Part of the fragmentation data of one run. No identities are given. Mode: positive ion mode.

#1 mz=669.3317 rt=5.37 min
{"Mz": [140.9559, 145.1024, 163.0749, 179.1430, 193.0908, 211.0630, 227.1259, 229.1038, 301.2278, 330.1122, 335.1829, 337.1055, 337.2039, 338.1112, 353.0797, 354.0800, 355.0750, 355.2163, 356.2228, 357.1671, 358.8643, 373.2258, 374.2297, 391.2415, 404.1214, 415.2332, 442.3303, 444.2538, 479.1859, 489.2684, 507.0248, 511.6808, 653.3370, 666.3071, 667.2581, 669.3301], "y": [4, 5, 4, 5, 4, 5, 5, 4, 4, 5, 4, 23, 13, 11, 23, 16, 6, 40, 11, 5, 4, 100, 22, 13, 4, 4, 4, 4, 5, 4, 4, 4, 5, 5, 4, 69]}

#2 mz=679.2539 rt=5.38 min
{"Mz": [337.1043, 338.1098, 365.1355, 365.2378, 366.1353, 367.1455, 677.4368], "y": [52, 11, 100, 2, 18, 4, 4]}

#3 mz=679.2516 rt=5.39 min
{"Mz": [337.0590, 337.1052, 338.1095, 346.7129, 365.1352, 366.1406, 367.1445, 677.4453], "y": [2, 52, 9, 2, 100, 20, 3, 4]}

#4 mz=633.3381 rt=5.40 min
{"Mz": [125.0924, 149.0627, 161.0949, 171.1027, 199.1366, 225.1065, 227.1351, 242.9906, 248.1204, 249.1109, 267.0879, 279.2366, 293.1578, 301.1317, 304.0785, 315.1284, 317.2345, 319.2293, 321.1981, 324.0969, 331.1809, 336.1935, 337.1047, 337.2137, 338.1069, 365.1293, 421.0923, 430.3996, 466.9704, 513.1908, 521.7716, 525.6262, 535.2446, 598.2792, 613.3522, 631.3478], "y": [2, 11, 3, 4, 4, 3, 2, 3, 3, 4, 3, 3, 2, 3, 3, 3, 3, 14, 4, 3, 3, 2, 100, 2, 12, 4, 3, 3, 3, 2, 2, 3, 3, 2, 2, 3]}

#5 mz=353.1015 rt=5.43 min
{"Mz": [91.0526, 117.0655, 121.0999, 140.9839, 143.1079, 151.0749, 176.9424, 179.0021, 203.1282, 222.0962, 224.1282, 226.9939, 230.1414, 232.9904, 233.0157, 233.0779, 234.0692, 236.1579, 240.0880, 242.1937, 248.0902, 254.9939, 261.0960, 261.2191, 263.9287, 270.1133, 277.1930, 285.0648, 298.1894, 317.1736, 335.3101, 339.3985, 351.0788, 351.2234, 351.2667, 353.1011], "y": [4, 3, 5, 3, 3, 3, 3, 3, 3, 4, 4, 4, 4, 6, 3, 100, 3, 3, 3, 3, 4, 4, 3, 3, 3, 3, 5, 3, 4, 5, 3, 5, 3, 11, 4, 75]}

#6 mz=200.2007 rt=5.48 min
{"Mz": [86.0616, 88.0759, 156.9834, 173.0146, 179.0031, 181.1585, 200.2023], "y": [9, 5, 7, 4, 9, 11, 100]}

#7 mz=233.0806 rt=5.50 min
{"Mz": [82.0737, 105.0304, 107.0700, 118.9224, 123.1202, 155.1133, 160.9931, 186.9218, 191.9363, 192.0919, 197.0123, 199.0696, 212.0922, 233.0773], "y": [5, 4, 6, 4, 5, 6, 5, 4, 4, 5, 11, 5, 8, 100]}

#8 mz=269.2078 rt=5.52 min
{"Mz": [93.0708, 99.0435, 127.1114, 168.0563, 172.9582, 174.9938, 189.1568, 205.2034, 208.1174, 215.1091, 215.1435, 218.0471, 227.0660, 233.1870, 251.1953, 267.0386, 267.1609, 269.2071], "y": [11, 8, 9, 8, 7, 7, 8, 10, 9, 7, 10, 10, 8, 6, 13, 10, 5, 100]}

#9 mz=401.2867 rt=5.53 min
{"Mz": [97.1022, 145.0466, 163.0737, 177.0248, 185.0800, 196.0354, 223.1461, 228.9581, 240.1114, 243.0911, 244.1419, 253.0389, 253.1827, 256.0678, 258.0838, 265.1949, 286.0659, 287.0699, 287.1966, 288.1549, 318.9550, 325.1293, 329.8360, 346.2263, 348.2222, 357.6887, 364.2924, 365.2744, 374.2300, 384.3276, 385.2660, 399.0948, 399.2328, 399.3124, 399.3961, 401.2847], "y": [3, 4, 3, 4, 4, 3, 3, 4, 4, 4, 4, 4, 3, 4, 4, 3, 4, 3, 4, 3, 3, 4, 3, 3, 4, 5, 3, 6, 5, 3, 4, 4, 6, 7, 4, 100]}

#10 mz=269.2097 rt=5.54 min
{"Mz": [83.0530, 99.0817, 109.0875, 110.9719, 119.0859, 137.0916, 141.0924, 142.0899, 154.9957, 179.9720, 186.0271, 197.0091, 203.0515, 203.0778, 203.9380, 231.0915, 232.1139, 236.7337, 237.2884, 239.0150, 249.0543, 259.1420, 267.0847, 269.2082], "y": [9, 7, 7, 6, 6, 6, 11, 6, 6, 5, 12, 6, 8, 10, 4, 6, 9, 10, 6, 7, 5, 5, 7, 100]}

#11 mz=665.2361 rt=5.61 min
{"Mz": [238.2934, 242.2820, 337.1051, 337.2779, 338.1087, 339.1108, 351.0657, 351.1192, 352.0851, 352.1214, 353.1306, 365.1294, 463.2608, 569.3065, 663.3408, 663.4315], "y": [2, 2, 84, 3, 18, 3, 2, 100, 2, 22, 3, 2, 2, 2, 3, 3]}

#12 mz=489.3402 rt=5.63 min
{"Mz": [93.0675, 107.0866, 123.0376, 127.1089, 139.1103, 149.0627, 160.0747, 161.0538, 163.0791, 163.1102, 168.0857, 174.1213, 184.0764, 205.0824, 215.1024, 242.2893, 258.1876, 269.0008, 275.1605, 277.0996, 285.0966, 286.2025, 332.1712, 373.1927, 373.2419, 393.2286, 401.2211, 426.1155, 427.2076, 442.1922, 445.1518, 465.5344, 486.2899, 487.2994, 487.3328, 489.3388], "y": [3, 2, 2, 4, 3, 4, 3, 3, 3, 2, 2, 3, 3, 3, 4, 5, 2, 3, 4, 3, 4, 3, 3, 3, 3, 3, 4, 2, 3, 4, 3, 3, 5, 7, 8, 100]}

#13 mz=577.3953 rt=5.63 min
{"Mz": [98.1032, 98.9859, 189.1753, 242.2835, 258.0920, 261.1162, 267.0501, 267.1538, 271.0354, 284.1573, 287.1974, 295.2290, 313.2698, 314.2761, 315.0502, 318.1878, 328.8144, 337.1024, 365.1362, 387.2104, 391.2067, 412.3684, 417.3565, 437.7036, 460.1172, 493.0186, 506.3140, 538.0997, 543.2080, 560.3622, 565.1874, 574.8096, 575.2796, 575.3156, 575.3732, 577.3926], "y": [2, 3, 3, 4, 3, 13, 3, 4, 3, 4, 3, 4, 6, 17, 3, 3, 3, 49, 5, 3, 3, 6, 3, 3, 3, 4, 3, 3, 3, 3, 4, 3, 5, 9, 4, 100]}

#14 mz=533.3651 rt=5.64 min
{"Mz": [97.0659, 112.0739, 122.9647, 147.0374, 162.9607, 169.0078, 178.1250, 204.1769, 206.1292, 226.1422, 245.1334, 248.8664, 260.1542, 262.1436, 264.0807, 294.1407, 295.2235, 315.9889, 327.1611, 338.1053, 365.1282, 365.1620, 370.9409, 393.0277, 419.3408, 440.3611, 455.2943, 490.6626, 497.3585, 511.0930, 512.3829, 514.0165, 530.4216, 531.2605, 531.3660, 533.3703], "y": [1, 1, 3, 2, 1, 2, 2, 1, 2, 1, 1, 2, 2, 2, 1, 2, 1, 1, 1, 1, 2, 2, 2, 1, 2, 2, 2, 1, 3, 3, 1, 2, 2, 3, 12, 100]}

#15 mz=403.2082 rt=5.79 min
{"Mz": [81.0708, 83.0091, 93.0680, 103.0527, 109.1022, 137.0535, 138.0987, 163.0741, 166.0648, 173.0149, 184.0720, 197.0123, 215.1650, 216.0352, 219.1259, 241.0290, 246.1817, 246.9895, 254.1070, 261.1880, 263.1520, 269.8368, 280.7454, 337.2185, 343.1869, 345.2041, 365.1482, 385.3380, 387.2289, 387.3100, 392.2373, 400.8156, 401.1763, 401.2236, 401.2930, 403.2097], "y": [4, 4, 3, 3, 3, 5, 3, 8, 3, 3, 4, 3, 4, 3, 4, 3, 3, 3, 3, 3, 3, 4, 4, 4, 7, 5, 3, 4, 3, 4, 4, 3, 4, 7, 27, 100]}

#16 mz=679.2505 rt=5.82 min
{"Mz": [337.1042, 338.1071, 339.1079, 365.1357, 366.1404], "y": [100, 19, 2, 56, 13]}

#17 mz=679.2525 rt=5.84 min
{"Mz": [337.1045, 338.1085, 339.1070, 365.1349, 366.1389, 367.1449], "y": [100, 17, 3, 71, 12, 2]}

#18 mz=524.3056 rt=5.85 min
{"Mz": [86.0828, 88.0365, 95.0849, 99.0415, 104.1078, 106.0479, 123.1148, 124.9999, 125.0942, 155.0087, 182.7883, 184.0729, 185.0779, 185.1004, 194.0480, 207.0987, 211.1129, 211.1712, 235.1137, 265.2659, 289.1716, 336.7615, 339.2247, 339.2891, 340.2892, 352.2891, 353.2908, 360.1753, 417.2606, 419.2537, 462.1169, 463.0588, 474.0338, 504.3468, 506.2712, 522.3502], "y": [5, 15, 7, 5, 4, 10, 6, 10, 5, 6, 4, 100, 12, 6, 4, 5, 4, 5, 4, 5, 4, 4, 5, 57, 5, 6, 7, 4, 5, 8, 5, 5, 6, 6, 4, 32]}

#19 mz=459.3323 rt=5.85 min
{"Mz": [83.0850, 108.0904, 111.0842, 121.0659, 133.1093, 145.9985, 149.0978, 159.1061, 165.1175, 176.9901, 184.0553, 189.8273, 208.1153, 223.1370, 265.1462, 275.1724, 285.0983, 301.1849, 304.1548, 306.1800, 337.1019, 356.6595, 358.2065, 365.0331, 369.0770, 371.7146, 403.1449, 417.2446, 418.2590, 419.2476, 431.2099, 441.3754, 443.7965, 451.7954, 457.1701, 457.2735], "y": [8, 13, 10, 8, 13, 8, 17, 8, 12, 15, 12, 8, 11, 9, 11, 11, 9, 9, 8, 8, 14, 8, 9, 8, 8, 9, 8, 26, 30, 20, 9, 11, 9, 11, 13, 100]}

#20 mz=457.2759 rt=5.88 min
{"Mz": [80.0494, 91.0536, 91.8865, 107.0850, 133.0860, 149.0637, 149.0991, 151.0392, 155.0874, 163.0757, 173.0985, 179.1034, 213.1120, 218.0738, 236.1756, 247.1279, 259.1110, 295.0739, 321.2803, 324.1472, 339.2688, 354.3392, 364.9695, 417.1893, 417.2372, 427.2498, 435.0850, 437.2973, 437.3297, 441.0285, 447.6924, 450.2491, 454.8483, 455.2548, 455.3376, 457.2791], "y": [3, 3, 4, 3, 3, 3, 3, 3, 2, 4, 3, 3, 3, 4, 4, 3, 3, 6, 3, 3, 3, 3, 3, 3, 3, 3, 3, 2, 2, 2, 4, 4, 7, 4, 3, 100]}

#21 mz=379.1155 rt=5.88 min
{"Mz": [95.0862, 105.0313, 107.0840, 113.0603, 123.0795, 131.9855, 133.1010, 135.1170, 142.9800, 150.0514, 159.1182, 161.0654, 163.0742, 164.0754, 167.1067, 184.0747, 199.1531, 200.0454, 217.0424, 232.0814, 245.1169, 261.1385, 266.0662, 283.2118, 301.2650, 317.1994, 341.0442, 347.3038, 352.8817, 353.1146, 354.1316, 362.1353, 377.1976, 377.2303, 377.2773, 379.1180], "y": [6, 18, 6, 9, 4, 4, 5, 4, 4, 5, 5, 6, 100, 5, 5, 5, 4, 5, 4, 4, 6, 8, 6, 9, 6, 8, 5, 4, 5, 4, 4, 5, 8, 8, 5, 77]}

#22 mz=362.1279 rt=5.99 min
{"Mz": [105.0329, 106.0367, 163.0753, 164.0788, 197.0115, 215.0233, 301.1104, 362.1292], "y": [26, 3, 100, 14, 2, 2, 3, 9]}

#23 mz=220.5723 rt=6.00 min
{"Mz": [77.0402, 105.0325, 106.0238, 106.0446, 116.9842, 117.0020, 119.0869, 131.0026, 133.1047, 133.9802, 150.9851, 160.9884, 161.0977, 163.0777, 164.0787, 165.0242, 178.9795, 178.9997, 195.9791, 197.0087, 209.0392, 209.0657, 210.1394, 212.9768, 215.0215, 217.0742, 218.0216, 218.0736, 219.0612], "y": [23, 100, 6, 9, 7, 15, 9, 6, 7, 6, 17, 14, 6, 14, 6, 4, 4, 26, 6, 37, 7, 41, 7, 4, 43, 8, 5, 29, 6]}

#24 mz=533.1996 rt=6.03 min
{"Mz": [105.0331, 163.0764, 164.0792, 215.0210, 301.1087, 362.1278, 363.1299, 381.1079, 382.1102, 399.1149, 400.1116, 503.1402, 504.1469, 521.1504, 522.1503, 531.3611], "y": [11, 20, 5, 5, 4, 100, 12, 3, 2, 7, 2, 12, 4, 5, 2, 5]}

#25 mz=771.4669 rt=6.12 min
{"Mz": [87.0431, 89.0581, 102.0695, 121.0697, 127.1442, 133.0855, 155.0679, 165.0946, 166.0947, 170.0879, 177.1145, 221.1393, 225.1276, 239.1458, 243.1230, 247.2068, 265.1629, 287.1748, 291.2310, 386.2214, 407.2062, 408.2090, 495.2597, 573.3589, 683.3785, 728.4086, 729.4019, 760.9731, 767.5305, 768.5240, 768.9864, 769.3663, 769.4881, 771.4617], "y": [2, 6, 2, 2, 2, 8, 2, 2, 2, 2, 4, 3, 2, 2, 2, 4, 4, 3, 3, 2, 4, 3, 3, 2, 2, 2, 3, 2, 3, 2, 43, 2, 37, 100]}

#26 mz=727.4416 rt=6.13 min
{"Mz": [85.1012, 87.0480, 89.0582, 121.0662, 131.0679, 133.0874, 144.0768, 147.0786, 149.0979, 165.0895, 166.0909, 177.1105, 199.1259, 221.1386, 247.1421, 247.2063, 287.1494, 291.2318, 309.2030, 335.2566, 363.1820, 365.1311, 366.1333, 371.1660, 397.2404, 407.2082, 664.3866, 684.3602, 716.4472, 716.9473, 717.4437, 724.4231, 724.9608, 725.3351, 725.4601, 727.4342], "y": [2, 3, 7, 2, 2, 6, 3, 3, 2, 2, 2, 7, 1, 3, 1, 5, 2, 4, 1, 2, 2, 2, 2, 1, 1, 3, 2, 2, 6, 3, 2, 2, 41, 2, 26, 100]}

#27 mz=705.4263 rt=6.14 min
{"Mz": [87.0444, 89.0598, 121.0652, 127.1474, 131.0720, 133.0843, 134.0889, 144.0737, 163.0725, 175.0955, 177.1130, 199.1248, 221.1387, 243.1509, 247.2058, 265.1663, 287.1745, 291.2306, 309.1910, 335.2532, 359.2954, 365.1367, 366.1413, 367.1451, 407.2032, 451.2232, 595.3257, 645.4022, 694.4335, 694.9365, 695.4388, 695.9373, 702.4103, 702.9452, 703.4474, 705.4240], "y": [2, 8, 1, 2, 1, 8, 2, 2, 1, 2, 6, 2, 4, 2, 5, 1, 2, 4, 1, 1, 3, 51, 8, 1, 2, 1, 1, 1, 5, 3, 2, 1, 2, 38, 31, 100]}

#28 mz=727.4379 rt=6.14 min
{"Mz": [80.0577, 89.0596, 117.0921, 121.0645, 127.1481, 133.0854, 134.0890, 144.0775, 147.0794, 166.0875, 177.1127, 199.1255, 221.1419, 247.2076, 265.1628, 271.1557, 283.1762, 287.1440, 287.1789, 291.2295, 349.1806, 365.1336, 407.2054, 408.2131, 419.2212, 451.2320, 495.2551, 507.2828, 684.3802, 716.4528, 716.9487, 717.4548, 724.4272, 724.9578, 725.4595, 727.4362], "y": [2, 9, 2, 2, 2, 9, 2, 4, 2, 2, 6, 2, 4, 5, 3, 3, 2, 2, 1, 2, 3, 2, 1, 2, 2, 2, 1, 2, 1, 4, 4, 2, 3, 43, 31, 100]}

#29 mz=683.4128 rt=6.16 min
{"Mz": [80.0551, 85.1026, 87.0411, 89.0596, 121.0658, 124.0797, 133.0847, 144.0781, 147.0815, 165.0924, 177.1106, 221.1393, 243.1508, 247.2071, 265.1718, 275.1514, 291.2329, 309.1927, 335.2584, 337.1042, 338.1064, 355.2357, 365.1357, 366.1386, 407.1996, 451.2335, 457.3188, 495.2527, 551.3082, 672.4160, 672.9196, 673.4199, 680.4075, 680.9297, 681.4319, 683.4107], "y": [2, 1, 1, 8, 1, 1, 6, 3, 2, 2, 4, 4, 1, 4, 1, 4, 4, 2, 2, 2, 2, 2, 5, 7, 3, 2, 2, 2, 1, 3, 3, 1, 4, 29, 23, 100]}

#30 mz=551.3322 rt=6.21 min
{"Mz": [85.1024, 87.0455, 89.0593, 121.0625, 127.1452, 133.0844, 144.0792, 165.0894, 168.1034, 177.1039, 184.0780, 199.1278, 221.1372, 232.1402, 243.1468, 248.1300, 254.1468, 291.2211, 331.1756, 335.2594, 338.1027, 375.2046, 477.2855, 477.7773, 526.6415, 539.2874, 540.3400, 540.8362, 548.3275, 548.8123, 548.8567, 549.3455, 549.6464, 549.7792, 551.3309], "y": [3, 3, 13, 3, 4, 8, 2, 3, 2, 3, 2, 2, 3, 3, 2, 2, 3, 3, 2, 2, 2, 3, 2, 2, 2, 2, 3, 3, 3, 4, 5, 9, 2, 2, 100]}

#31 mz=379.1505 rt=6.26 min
{"Mz": [80.9515, 81.0677, 89.0593, 97.1031, 105.0696, 109.1005, 127.0565, 133.0555, 135.1226, 149.0169, 152.1206, 155.0106, 160.1136, 163.1425, 165.1159, 173.1395, 190.9618, 205.0847, 225.2194, 236.1214, 249.1864, 257.1840, 263.1182, 280.1752, 303.2037, 319.2350, 328.6576, 328.9593, 340.2340, 350.1682, 354.2130, 357.1769, 366.8770, 377.2407, 377.2862, 379.1504], "y": [6, 4, 8, 7, 8, 5, 5, 5, 8, 5, 5, 5, 5, 4, 4, 4, 7, 4, 5, 4, 6, 7, 4, 5, 4, 8, 6, 4, 5, 8, 4, 8, 5, 5, 6, 100]}

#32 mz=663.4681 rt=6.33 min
{"Mz": [85.0671, 120.0443, 133.0842, 141.1637, 148.8154, 177.1010, 184.0734, 185.0784, 199.1250, 232.2344, 307.7062, 313.2723, 321.2373, 337.0996, 338.1094, 351.2473, 351.3311, 364.9809, 365.1354, 366.1217, 383.8180, 436.7803, 501.3486, 503.8987, 535.3197, 595.1534, 658.0602, 660.0889, 661.4503, 661.9025, 663.4636], "y": [3, 2, 3, 2, 3, 3, 100, 3, 2, 3, 2, 3, 4, 9, 2, 2, 2, 3, 53, 4, 3, 2, 3, 2, 2, 2, 2, 2, 45, 11, 97]}

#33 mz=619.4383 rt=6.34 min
{"Mz": [107.0834, 120.0796, 144.0818, 177.1101, 178.1135, 203.0532, 207.0657, 219.0986, 247.9323, 270.9292, 281.1610, 309.1965, 318.2127, 319.2242, 320.2300, 321.2422, 337.1053, 338.1046, 345.2417, 357.3025, 441.2865, 446.2516, 491.2903, 585.8655, 590.8483, 606.6808, 610.9197, 614.3945, 615.9955, 616.3673, 616.4860, 617.1837, 617.3054, 617.4246, 617.8605, 619.4405], "y": [4, 2, 3, 3, 2, 4, 2, 2, 2, 5, 3, 2, 3, 7, 6, 3, 8, 3, 3, 3, 3, 3, 3, 2, 3, 3, 3, 2, 2, 3, 2, 2, 4, 46, 4, 100]}

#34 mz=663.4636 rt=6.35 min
{"Mz": [80.0447, 121.0998, 125.0013, 133.0859, 172.1026, 175.0590, 184.0727, 199.1303, 222.0182, 243.1157, 261.2168, 283.1719, 323.2564, 324.2524, 337.0955, 365.0846, 365.1352, 365.2357, 366.1433, 367.1393, 375.1758, 432.3097, 434.2298, 435.1972, 473.3956, 488.1686, 491.2131, 502.3653, 519.3174, 584.3350, 593.3516, 660.4406, 660.5258, 661.4462, 661.8935, 663.4662], "y": [1, 1, 1, 2, 1, 1, 15, 1, 1, 1, 1, 1, 7, 1, 1, 1, 13, 1, 2, 1, 1, 1, 1, 1, 1, 1, 1, 1, 1, 1, 1, 1, 1, 16, 3, 100]}

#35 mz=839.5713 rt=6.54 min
{"Mz": [133.0841, 818.5942, 835.6187, 836.6235, 837.6177, 839.5712], "y": [1, 1, 4, 3, 1, 100]}

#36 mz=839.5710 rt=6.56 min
{"Mz": [89.0599, 133.0868, 835.6181, 836.6269, 837.6267, 839.5712], "y": [1, 1, 4, 2, 1, 100]}

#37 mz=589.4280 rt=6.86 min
{"Mz": [107.0843, 142.9549, 161.0990, 166.0624, 171.1165, 175.0963, 213.1208, 251.0785, 264.8275, 269.1631, 271.1954, 275.2036, 295.1901, 311.2568, 312.2548, 337.2186, 338.1006, 373.3113, 396.3528, 399.3784, 409.3487, 468.2792, 471.3668, 490.2009, 506.3762, 511.4391, 529.3737, 553.4464, 562.6522, 569.0988, 569.4136, 586.4044, 586.4625, 586.8377, 587.3989, 589.4279], "y": [3, 1, 1, 1, 1, 1, 2, 1, 1, 2, 1, 1, 1, 3, 1, 1, 1, 1, 1, 1, 2, 1, 1, 1, 1, 1, 3, 1, 1, 1, 1, 1, 1, 1, 5, 100]}

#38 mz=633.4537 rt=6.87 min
{"Mz": [129.1545, 139.0803, 163.0761, 168.0649, 201.1597, 225.0307, 255.1148, 261.1081, 287.0933, 287.1891, 288.0853, 293.1609, 308.8042, 311.2639, 337.0981, 347.2492, 381.2348, 413.2780, 419.4349, 423.3033, 432.2359, 446.7662, 472.4094, 508.2095, 523.3347, 545.3313, 559.3333, 565.3464, 630.2432, 630.3904, 630.4531, 631.2369, 631.3363, 631.4349, 631.4971, 633.4551], "y": [1, 1, 1, 1, 1, 2, 1, 2, 1, 1, 2, 1, 1, 2, 3, 1, 1, 1, 1, 1, 2, 1, 1, 1, 2, 1, 1, 1, 8, 1, 1, 4, 1, 6, 1, 100]}

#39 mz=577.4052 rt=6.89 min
{"Mz": [397.3480, 398.3476, 575.4131], "y": [22, 7, 100]}

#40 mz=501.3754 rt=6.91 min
{"Mz": [109.0531, 111.0846, 115.0703, 127.0423, 133.0857, 140.0701, 157.1006, 186.0153, 207.1508, 207.1738, 215.1801, 216.8685, 233.1147, 261.1100, 332.2835, 338.2248, 346.0223, 353.2017, 359.2197, 365.1742, 366.3412, 395.2899, 419.1528, 431.2945, 441.3397, 462.3315, 481.6731, 483.1720, 483.3900, 493.3327, 496.3246, 498.2811, 498.3422, 499.3766, 499.4492, 501.3762], "y": [1, 1, 1, 1, 3, 1, 1, 1, 1, 1, 1, 1, 1, 1, 1, 1, 1, 1, 1, 1, 1, 1, 1, 1, 1, 1, 1, 1, 1, 1, 1, 1, 1, 25, 1, 100]}

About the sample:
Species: Homo sapiens
MS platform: maXis
Run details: material: feces
Data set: Danone fermentation study
